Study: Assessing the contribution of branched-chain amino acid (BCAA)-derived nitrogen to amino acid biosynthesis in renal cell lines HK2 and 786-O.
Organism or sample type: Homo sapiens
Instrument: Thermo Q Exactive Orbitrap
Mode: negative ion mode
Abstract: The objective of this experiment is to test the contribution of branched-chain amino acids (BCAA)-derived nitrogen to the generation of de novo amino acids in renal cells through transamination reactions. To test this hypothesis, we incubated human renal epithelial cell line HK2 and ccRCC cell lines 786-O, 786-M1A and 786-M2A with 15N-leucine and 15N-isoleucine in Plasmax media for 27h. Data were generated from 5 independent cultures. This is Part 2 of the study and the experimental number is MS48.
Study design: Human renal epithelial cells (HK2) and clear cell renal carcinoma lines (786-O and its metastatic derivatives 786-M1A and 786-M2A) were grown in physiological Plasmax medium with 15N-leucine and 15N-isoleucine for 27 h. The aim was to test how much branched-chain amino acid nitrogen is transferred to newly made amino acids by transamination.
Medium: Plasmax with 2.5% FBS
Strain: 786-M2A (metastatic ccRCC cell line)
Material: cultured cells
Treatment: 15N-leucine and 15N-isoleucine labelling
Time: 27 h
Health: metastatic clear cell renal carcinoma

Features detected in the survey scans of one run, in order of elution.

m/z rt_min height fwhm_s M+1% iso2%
156.942 0.10 9.8e4 16 - -
141.923 0.12 1.5e5 9 - -
138.019 0.15 6.4e5 16 - -
76.970 0.17 1.4e5 8 - -
105.936 0.19 6.0e5 18 - -
107.934 0.21 2.9e5 14 - -
154.942 0.32 5.7e4 62 - -
107.934 0.34 2.9e5 8 - -
121.029 0.36 6.3e5 17 - -
90.971 0.36 3.2e5 19 - -
102.056 0.36 1.9e5 10 - -
123.902 0.38 5.0e5 21 - -
219.208 0.38 5.3e4 12 - -
144.975 0.40 3.4e5 6 - -
76.970 0.43 1.7e5 23 - -
258.781 0.45 5.6e4 69 - -
121.029 0.49 6.4e5 44 - -
123.902 0.51 5.5e5 25 - -
141.923 0.56 1.1e5 26 - -
107.934 0.58 3.5e5 16 - -
105.936 0.60 7.2e5 27 - -
125.900 0.60 1.8e5 10 - -
198.864 0.60 7.3e4 109 - -
94.993 0.62 5.1e4 6 - -
129.092 0.64 4.4e5 5 - -
144.975 0.66 3.5e5 22 - -
76.970 0.66 1.8e5 17 - -
90.971 0.71 3.1e5 22 - -
251.779 0.75 5.1e4 62 - -
129.092 0.77 4.1e5 12 - -
125.900 0.77 2.1e5 36 - -
138.019 0.86 6.7e5 17 - -
94.993 0.88 5.1e4 13 - -
105.936 0.90 7.6e5 36 - -
107.934 0.90 3.2e5 25 - -
85.029 0.90 1.9e5 28 - -
76.970 0.90 1.7e5 16 - -
154.087 0.92 1.5e5 16 - -
144.975 0.94 3.5e5 14 - -
194.868 0.94 3.5e5 78 - -
205.832 0.94 2.2e5 75 - -
249.781 0.94 8.1e4 66 - -
212.834 0.97 2.1e5 78 - -
146.965 0.99 7.8e5 14 - -
157.123 1.01 8.7e5 5 - -
207.829 1.01 8.5e4 76 - -
129.092 1.03 4.4e5 22 - -
203.834 1.03 2.2e5 75 - -
85.029 1.03 1.7e5 12 - -
94.993 1.03 6.2e4 9 - -
114.901 1.03 5.3e4 72 - -
214.832 1.05 2.3e5 78 - -
116.934 1.14 1.3e5 98 - -
160.849 1.16 8.0e4 72 - -
233.923 1.16 7.9e4 78 - -
310.901 1.18 8.3e4 75 - -
146.965 1.20 7.3e5 10 - -
216.830 1.20 9.3e4 79 - -
170.996 1.27 3.7e5 12 - -
222.764 1.29 7.9e4 74 - -
116.928 1.31 8.2e5 12 - -
196.866 1.31 3.1e5 80 - -
78.919 1.31 1.2e5 25 - -
273.126 1.33 2.2e5 9 - -
465.303 1.35 1.7e5 8 36 -
743.487 1.35 7.7e4 5 56 -
411.089 1.35 5.1e4 5 - -
535.282 1.38 7.6e5 7 32 7
421.226 1.38 7.1e5 8 22 -
747.516 1.38 7.0e5 13 - -
339.199 1.38 2.5e5 9 23 -
745.502 1.38 2.3e5 9 - -
501.312 1.38 2.2e5 8 33 -
353.199 1.38 1.7e5 9 - -
489.276 1.38 1.6e5 8 34 -
397.225 1.38 9.2e4 9 - -
381.231 1.38 9.0e4 7 - -
337.205 1.38 8.6e4 7 - -
388.252 1.38 7.1e4 8 - -
307.194 1.38 6.9e4 8 - -
465.288 1.38 6.7e4 7 - -
732.481 1.38 6.6e4 7 - -
441.251 1.38 6.0e4 8 - -
390.267 1.38 5.4e4 7 - -
311.168 1.40 6.8e5 9 21 6
325.183 1.40 5.6e5 8 22 -
433.139 1.40 4.1e5 9 30 -
297.152 1.40 3.2e5 9 21 -
291.199 1.40 1.5e5 9 - -
449.134 1.40 1.3e5 16 - -
319.230 1.40 7.4e4 9 - -
434.236 1.40 7.2e4 7 - -
718.415 1.40 6.4e4 5 - -
734.411 1.40 5.6e4 5 - -
253.253 1.40 5.5e4 5 - -
309.279 1.40 5.3e4 7 - -
746.511 1.42 8.3e5 13 - -
281.248 1.42 6.9e5 12 19 -
125.900 1.42 5.3e5 31 - -
700.527 1.42 2.3e5 13 38 -
